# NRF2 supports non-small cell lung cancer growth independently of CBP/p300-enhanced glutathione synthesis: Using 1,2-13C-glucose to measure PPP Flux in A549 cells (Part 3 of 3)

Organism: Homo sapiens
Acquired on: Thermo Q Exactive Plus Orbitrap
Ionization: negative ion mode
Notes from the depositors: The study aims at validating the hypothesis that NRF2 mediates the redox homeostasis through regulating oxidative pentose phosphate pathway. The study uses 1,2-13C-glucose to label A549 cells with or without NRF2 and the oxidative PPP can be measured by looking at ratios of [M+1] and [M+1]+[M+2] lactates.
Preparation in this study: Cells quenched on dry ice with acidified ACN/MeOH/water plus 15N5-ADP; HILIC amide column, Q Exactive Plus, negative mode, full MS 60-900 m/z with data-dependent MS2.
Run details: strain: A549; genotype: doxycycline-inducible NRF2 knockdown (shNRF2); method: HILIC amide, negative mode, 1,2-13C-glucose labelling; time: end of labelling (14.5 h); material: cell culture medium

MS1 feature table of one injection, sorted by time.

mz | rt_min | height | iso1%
116.887 | 0.54 | 9.2e4 | -
73.028 | 0.55 | 6.7e5 | -
173.957 | 0.55 | 1.4e5 | -
119.016 | 0.56 | 1.3e6 | -
135.970 | 0.56 | 1.0e6 | -
248.998 | 0.56 | 1.1e5 | -
195.905 | 0.56 | 6.6e5 | -
130.991 | 0.56 | 6.3e5 | -
116.923 | 0.56 | 1.0e5 | -
248.984 | 0.56 | 7.6e5 | -
248.990 | 0.56 | 3.2e5 | -
116.934 | 0.56 | 1.8e5 | -
350.860 | 0.56 | 1.1e5 | -
140.985 | 0.57 | 4.6e5 | -
99.924 | 0.57 | 1.7e5 | -
248.846 | 0.58 | 4.7e5 | -
174.954 | 0.59 | 1.1e5 | -
248.948 | 0.59 | 9.7e4 | -
66.017 | 0.59 | 1.5e5 | -
272.883 | 0.60 | 7.7e5 | -
62.003 | 0.60 | 1.1e5 | -
249.100 | 0.61 | 5.2e5 | -
99.924 | 0.61 | 1.8e5 | -
127.000 | 0.61 | 9.2e5 | 5
460.104 | 0.61 | 9.4e4 | -
119.034 | 0.62 | 1.6e6 | -
134.893 | 0.62 | 1.2e6 | -
119.016 | 0.62 | 1.2e6 | -
130.991 | 0.62 | 6.1e5 | -
112.998 | 0.62 | 8.5e4 | -
63.991 | 0.63 | 8.9e4 | -
217.011 | 0.63 | 1.8e5 | -
142.974 | 0.63 | 1.4e5 | -
248.846 | 0.63 | 5.1e5 | -
286.912 | 0.63 | 2.1e5 | -
196.994 | 0.64 | 3.7e5 | -
306.085 | 0.64 | 1.1e5 | -
293.176 | 0.64 | 1.0e5 | -
210.931 | 0.65 | 3.8e5 | -
305.082 | 0.65 | 4.3e5 | -
187.046 | 0.66 | 9.2e4 | -
146.907 | 0.66 | 8.0e4 | -
116.930 | 0.67 | 1.8e5 | -
130.991 | 0.67 | 6.4e5 | -
99.924 | 0.67 | 1.8e5 | -
192.911 | 0.68 | 2.6e5 | -
62.003 | 0.68 | 1.2e5 | -
119.016 | 0.69 | 1.2e6 | -
135.970 | 0.69 | 1.0e6 | -
249.100 | 0.69 | 5.5e5 | -
116.933 | 0.69 | 1.7e5 | -
116.968 | 0.69 | 1.2e5 | -
290.894 | 0.69 | 8.1e4 | -
135.044 | 0.69 | 1.2e5 | -
61.985 | 0.69 | 1.0e5 | -
213.055 | 0.70 | 4.4e5 | 21
99.924 | 0.70 | 2.2e5 | -
60.019 | 0.70 | 2.2e5 | -
116.932 | 0.70 | 1.4e5 | -
172.957 | 0.71 | 1.1e6 | -
112.984 | 0.71 | 7.0e5 | -
148.969 | 0.71 | 8.4e4 | -
208.934 | 0.71 | 8.9e5 | -
248.846 | 0.71 | 5.3e5 | -
60.001 | 0.71 | 1.6e5 | -
310.902 | 0.71 | 1.1e5 | -
134.893 | 0.72 | 1.1e6 | -
248.948 | 0.73 | 1.0e5 | -
292.891 | 0.73 | 9.7e4 | -
232.924 | 0.74 | 3.7e5 | -
249.100 | 0.74 | 5.5e5 | -
116.933 | 0.74 | 1.7e5 | -
116.968 | 0.74 | 1.3e5 | -
248.998 | 0.74 | 1.0e5 | -
119.034 | 0.75 | 1.6e6 | -
60.031 | 0.75 | 1.5e5 | -
119.016 | 0.75 | 1.2e6 | -
61.019 | 0.76 | 1.6e5 | -
249.002 | 0.76 | 8.2e4 | -
222.968 | 0.76 | 1.4e5 | -
225.186 | 0.76 | 9.2e4 | -
248.846 | 0.77 | 5.2e5 | -
95.951 | 0.78 | 1.6e5 | -
248.994 | 0.78 | 1.8e5 | -
119.034 | 0.79 | 1.6e6 | -
119.016 | 0.79 | 1.2e6 | -
249.099 | 0.79 | 5.3e5 | -
196.902 | 0.79 | 2.1e5 | -
196.909 | 0.79 | 1.1e5 | -
157.005 | 0.79 | 1.1e5 | -
116.933 | 0.80 | 1.6e5 | -
141.923 | 0.80 | 8.5e4 | -
273.127 | 0.82 | 5.9e5 | 31
114.018 | 0.82 | 8.3e4 | -
127.000 | 0.82 | 9.6e5 | -
122.024 | 0.82 | 1.1e5 | -
105.959 | 0.82 | 5.0e5 | -
248.846 | 0.82 | 3.7e5 | -
321.210 | 0.82 | 3.1e5 | -
473.282 | 0.82 | 1.8e5 | 35
485.283 | 0.83 | 6.7e5 | 33
98.948 | 0.83 | 5.0e5 | -
307.195 | 0.83 | 1.5e5 | -
100.945 | 0.83 | 1.4e5 | -
421.226 | 0.83 | 1.1e5 | -
337.205 | 0.83 | 1.3e5 | -
87.002 | 0.83 | 1.3e5 | -
279.164 | 0.84 | 2.5e5 | -
132.899 | 0.84 | 1.8e5 | -
353.200 | 0.84 | 1.5e5 | -
116.933 | 0.84 | 1.4e5 | -
439.113 | 0.85 | 2.1e5 | -
273.883 | 0.85 | 2.0e5 | -
237.952 | 0.85 | 1.2e5 | -
236.953 | 0.85 | 8.0e5 | -
259.955 | 0.85 | 3.3e5 | -
123.055 | 0.85 | 3.0e5 | -
167.836 | 0.85 | 1.7e5 | -
116.968 | 0.85 | 1.2e5 | -
137.891 | 0.85 | 1.1e5 | -
249.098 | 0.85 | 4.6e5 | -
350.125 | 0.85 | 1.5e5 | -
216.853 | 0.85 | 8.8e4 | -
339.200 | 0.86 | 1.4e6 | 23
169.833 | 0.86 | 2.1e5 | -
504.044 | 0.86 | 9.0e4 | -
135.970 | 0.86 | 1.2e6 | -
135.894 | 0.86 | 3.4e5 | -
309.174 | 0.86 | 3.1e5 | 22
279.127 | 0.86 | 1.6e5 | -
171.831 | 0.86 | 1.2e5 | -
188.985 | 0.86 | 1.1e5 | -
485.134 | 0.86 | 1.0e5 | -
267.152 | 0.86 | 9.4e4 | -
60.014 | 0.86 | 9.4e4 | -
60.019 | 0.87 | 2.6e5 | -
601.533 | 0.87 | 1.5e5 | 40
327.190 | 0.87 | 1.1e5 | -
383.051 | 0.87 | 1.1e5 | -
291.007 | 0.87 | 8.7e4 | -
187.006 | 0.87 | 6.3e5 | 9
305.215 | 0.87 | 2.2e5 | -
294.982 | 0.87 | 9.1e4 | -
259.001 | 0.87 | 8.3e4 | -
194.988 | 0.87 | 8.3e4 | -
303.013 | 0.88 | 2.1e5 | -
217.011 | 0.88 | 1.7e5 | -
96.959 | 0.88 | 1.2e5 | -
305.023 | 0.88 | 1.0e5 | -
158.975 | 0.88 | 5.2e5 | -
321.174 | 0.88 | 2.9e5 | 22
172.991 | 0.88 | 1.8e5 | -
319.231 | 0.88 | 1.5e5 | -
291.200 | 0.88 | 1.2e5 | -
100.932 | 0.89 | 6.4e5 | -
281.143 | 0.89 | 1.2e5 | -
116.971 | 0.89 | 7.9e4 | -
91.021 | 0.89 | 4.3e5 | -
341.161 | 0.89 | 8.3e4 | -
471.943 | 0.89 | 2.1e5 | -
377.282 | 0.89 | 1.1e5 | -
277.184 | 0.89 | 8.9e4 | -
95.979 | 0.89 | 8.8e4 | -
250.144 | 0.90 | 3.1e5 | -
160.934 | 0.90 | 3.0e5 | -
431.139 | 0.90 | 1.2e5 | -
564.344 | 0.90 | 5.8e5 | 50
519.405 | 0.90 | 3.0e5 | 41
697.319 | 0.90 | 2.1e5 | -
605.479 | 0.90 | 1.2e5 | -
533.421 | 0.90 | 1.2e5 | -
101.932 | 0.90 | 9.0e4 | -
346.177 | 0.90 | 8.0e4 | -
529.463 | 0.91 | 6.3e5 | 45
248.846 | 0.91 | 5.3e5 | -
192.883 | 0.91 | 3.2e5 | -
249.025 | 0.91 | 2.6e5 | -
678.297 | 0.91 | 1.8e5 | 39
682.300 | 0.91 | 1.7e5 | -
280.945 | 0.91 | 1.6e5 | -
413.854 | 0.91 | 1.2e5 | -
508.281 | 0.91 | 8.9e4 | -
376.286 | 0.91 | 2.8e5 | -
146.907 | 0.91 | 2.5e5 | -
479.374 | 0.91 | 2.2e5 | 39
447.134 | 0.91 | 1.4e5 | -
209.004 | 0.91 | 9.1e4 | -
637.468 | 0.91 | 8.6e4 | -
259.936 | 0.91 | 8.6e4 | -
113.060 | 0.91 | 8.0e4 | -
213.963 | 0.92 | 3.1e5 | -
217.011 | 0.92 | 1.9e5 | -
489.395 | 0.92 | 1.6e5 | -
148.906 | 0.92 | 1.2e5 | -
77.258 | 0.92 | 1.0e5 | -
92.994 | 0.92 | 9.3e4 | -
341.270 | 0.92 | 9.0e4 | -
360.193 | 0.92 | 8.8e4 | -
153.030 | 0.92 | 8.4e4 | -
655.421 | 0.92 | 7.9e4 | -
681.297 | 0.92 | 3.9e5 | -
257.939 | 0.92 | 2.5e5 | -
200.999 | 0.92 | 2.0e5 | -
92.024 | 0.92 | 1.7e5 | -
144.922 | 0.92 | 1.6e5 | -
353.342 | 0.92 | 1.3e5 | -
516.406 | 0.92 | 1.2e5 | -
381.374 | 0.92 | 1.2e5 | -
598.517 | 0.92 | 8.4e4 | -
671.268 | 0.92 | 8.3e4 | -
199.849 | 0.92 | 8.1e4 | -
149.008 | 0.93 | 4.2e5 | -
190.883 | 0.93 | 4.1e5 | -
595.542 | 0.93 | 2.3e5 | 33
698.287 | 0.93 | 2.0e5 | -
349.251 | 0.93 | 2.0e5 | -
144.991 | 0.93 | 1.5e5 | -
511.277 | 0.93 | 1.3e5 | -
423.312 | 0.93 | 1.1e5 | -
655.159 | 0.93 | 9.2e4 | -
623.573 | 0.93 | 8.9e4 | -
395.389 | 0.93 | 8.8e4 | -
225.062 | 0.93 | 9.7e5 | -
339.327 | 0.93 | 7.7e5 | 23
166.039 | 0.93 | 6.2e5 | -
359.296 | 0.93 | 4.1e5 | 32
527.235 | 0.93 | 3.4e5 | 40
169.876 | 0.93 | 2.3e5 | -
367.358 | 0.93 | 2.1e5 | -
251.059 | 0.93 | 1.8e5 | -
225.080 | 0.93 | 1.8e5 | -
176.997 | 0.93 | 1.4e5 | -
128.009 | 0.93 | 1.2e5 | -
241.010 | 0.93 | 1.1e5 | -
425.306 | 0.93 | 9.4e4 | -
346.260 | 0.93 | 8.5e4 | -
461.116 | 0.93 | 7.9e4 | -
351.185 | 0.93 | 3.9e5 | -
235.064 | 0.93 | 3.2e5 | -
154.993 | 0.93 | 2.8e5 | -
388.816 | 0.93 | 2.2e5 | -
513.220 | 0.93 | 1.9e5 | -
363.185 | 0.93 | 1.4e5 | -
127.050 | 0.93 | 1.1e5 | -
467.214 | 0.93 | 9.7e4 | -
387.097 | 0.93 | 8.8e4 | -
386.819 | 0.94 | 2.6e5 | -
354.855 | 0.94 | 2.1e5 | -
352.858 | 0.94 | 2.1e5 | -
325.311 | 0.94 | 2.0e5 | -
264.161 | 0.94 | 1.9e5 | -
223.019 | 0.94 | 1.4e5 | -
428.874 | 0.94 | 1.1e5 | -
286.951 | 0.94 | 1.0e5 | -
473.384 | 0.94 | 1.0e5 | -
356.852 | 0.94 | 9.6e4 | -
120.015 | 0.94 | 9.5e4 | -
311.295 | 0.94 | 1.1e6 | 22
388.155 | 0.94 | 9.6e5 | 28
249.100 | 0.94 | 5.5e5 | -
343.170 | 0.94 | 5.0e5 | 24
390.240 | 0.94 | 4.8e5 | 21
521.082 | 0.94 | 1.5e5 | -
173.117 | 0.94 | 1.4e5 | -
221.154 | 0.94 | 1.4e5 | -
158.126 | 0.94 | 1.1e5 | -
275.165 | 0.94 | 1.0e5 | -
157.005 | 0.94 | 8.4e4 | -
315.075 | 0.95 | 1.2e6 | 14
242.176 | 0.95 | 1.1e6 | 16
233.154 | 0.95 | 7.5e5 | -
297.280 | 0.95 | 4.9e5 | 21
369.301 | 0.95 | 2.8e5 | -
277.166 | 0.95 | 2.6e5 | -
253.075 | 0.95 | 1.7e5 | -
326.270 | 0.95 | 1.7e5 | -
74.989 | 0.95 | 1.6e5 | -
403.289 | 0.95 | 1.4e5 | -
195.138 | 0.95 | 1.2e5 | -
295.264 | 0.95 | 1.2e5 | -
116.968 | 0.95 | 1.1e5 | -
197.962 | 0.95 | 9.7e4 | -
488.238 | 0.95 | 1.5e6 | 30
658.517 | 0.95 | 1.4e6 | 46
447.064 | 0.95 | 8.4e5 | 45
68.994 | 0.95 | 6.2e5 | -
381.195 | 0.95 | 3.2e5 | -
149.993 | 0.95 | 2.8e5 | -
421.299 | 0.95 | 2.4e5 | -
567.536 | 0.95 | 2.2e5 | -
156.004 | 0.95 | 2.0e5 | -
507.031 | 0.95 | 1.9e5 | -
167.019 | 0.95 | 1.4e5 | -
309.280 | 0.95 | 1.4e5 | -
430.871 | 0.95 | 1.1e5 | -
323.171 | 0.95 | 1.1e5 | -
117.054 | 0.95 | 9.9e4 | -
451.151 | 0.95 | 9.8e4 | -
265.181 | 0.95 | 8.9e4 | -
419.052 | 0.95 | 8.2e4 | -
329.270 | 0.96 | 4.7e5 | 21
169.992 | 0.96 | 2.8e5 | -
93.000 | 0.96 | 2.1e5 | -
431.033 | 0.96 | 1.9e5 | -
337.187 | 0.96 | 1.8e5 | -
92.020 | 0.96 | 1.6e5 | -
439.265 | 0.96 | 1.6e5 | -
433.066 | 0.96 | 1.5e5 | -
211.133 | 0.96 | 1.4e5 | -
229.050 | 0.96 | 1.3e5 | -
86.023 | 0.96 | 1.3e5 | -
327.254 | 0.96 | 1.1e5 | -
235.170 | 0.96 | 9.1e4 | -
371.066 | 0.96 | 1.5e6 | 23
126.904 | 0.96 | 1.1e6 | -
417.251 | 0.96 | 1.1e6 | 26
365.267 | 0.96 | 7.2e5 | 20
412.218 | 0.96 | 5.7e5 | -
417.322 | 0.96 | 2.9e5 | -
70.816 | 0.96 | 2.8e5 | -
482.783 | 0.96 | 2.7e5 | -
116.024 | 0.96 | 2.1e5 | -
270.995 | 0.96 | 1.5e5 | -
234.158 | 0.96 | 1.3e5 | -
93.018 | 0.96 | 1.0e5 | -
112.014 | 0.96 | 1.0e5 | -
111.008 | 0.96 | 9.0e4 | -
178.842 | 0.96 | 8.6e4 | -
281.249 | 0.97 | 1.6e6 | 17
248.846 | 0.97 | 4.9e5 | -
186.113 | 0.97 | 4.5e5 | -
389.076 | 0.97 | 3.3e5 | -
383.190 | 0.97 | 2.4e5 | -
399.323 | 0.97 | 2.2e5 | -
155.070 | 0.97 | 2.2e5 | -
199.133 | 0.97 | 2.1e5 | -
484.782 | 0.97 | 1.8e5 | -
207.138 | 0.97 | 1.5e5 | -
343.285 | 0.97 | 1.4e5 | -
298.239 | 0.97 | 1.4e5 | -
540.508 | 0.97 | 1.1e5 | -
394.844 | 0.97 | 9.3e4 | -
193.090 | 0.97 | 3.5e5 | -
261.813 | 0.97 | 3.0e5 | -
393.268 | 0.97 | 2.3e5 | -
323.220 | 0.97 | 2.0e5 | -
225.149 | 0.97 | 1.7e5 | -
389.291 | 0.97 | 1.7e5 | -
197.154 | 0.97 | 1.5e5 | -
279.160 | 0.97 | 1.2e5 | -
248.998 | 0.97 | 1.1e5 | -
214.050 | 0.97 | 1.0e5 | -
410.222 | 0.97 | 1.6e6 | 24
119.016 | 0.97 | 1.3e6 | -
299.026 | 0.97 | 9.7e5 | -
337.236 | 0.97 | 8.0e5 | 22
171.102 | 0.97 | 5.3e5 | -
277.144 | 0.97 | 5.2e5 | 20
301.238 | 0.97 | 4.0e5 | -
225.007 | 0.97 | 3.8e5 | -
117.018 | 0.97 | 3.7e5 | -
259.813 | 0.97 | 3.6e5 | -
493.183 | 0.97 | 3.0e5 | -
63.808 | 0.97 | 3.0e5 | -
359.048 | 0.97 | 2.7e5 | -
315.254 | 0.97 | 2.5e5 | -
375.024 | 0.97 | 2.5e5 | -
433.012 | 0.97 | 2.3e5 | -
413.222 | 0.97 | 2.3e5 | -
300.026 | 0.97 | 1.8e5 | -
279.233 | 0.97 | 1.7e5 | -
345.032 | 0.97 | 1.4e5 | -
243.053 | 0.97 | 1.4e5 | -
217.042 | 0.97 | 9.6e4 | -
268.094 | 0.97 | 9.5e4 | -
441.253 | 0.97 | 9.1e4 | -
219.102 | 0.98 | 1.1e6 | 19
315.058 | 0.98 | 9.1e5 | 23
237.149 | 0.98 | 5.8e5 | -
539.505 | 0.98 | 2.9e5 | -
357.014 | 0.98 | 2.4e5 | -
285.065 | 0.98 | 2.4e5 | -
301.023 | 0.98 | 1.6e5 | -
495.300 | 0.98 | 1.5e5 | -
196.010 | 0.98 | 1.4e5 | -
95.980 | 0.98 | 1.4e5 | -
295.155 | 0.98 | 1.2e5 | -
301.052 | 0.98 | 1.2e5 | -
346.872 | 0.98 | 1.0e5 | -
373.045 | 0.98 | 1.5e6 | 26
224.027 | 0.98 | 1.3e6 | 8
299.044 | 0.98 | 8.3e5 | -
283.421 | 0.98 | 2.0e5 | -
511.473 | 0.98 | 1.8e5 | -
173.081 | 0.98 | 1.6e5 | -
187.097 | 0.98 | 1.6e5 | -
203.111 | 0.98 | 1.6e5 | -
183.138 | 0.98 | 1.6e5 | -
353.210 | 0.98 | 1.5e5 | -
166.014 | 0.98 | 9.3e4 | -
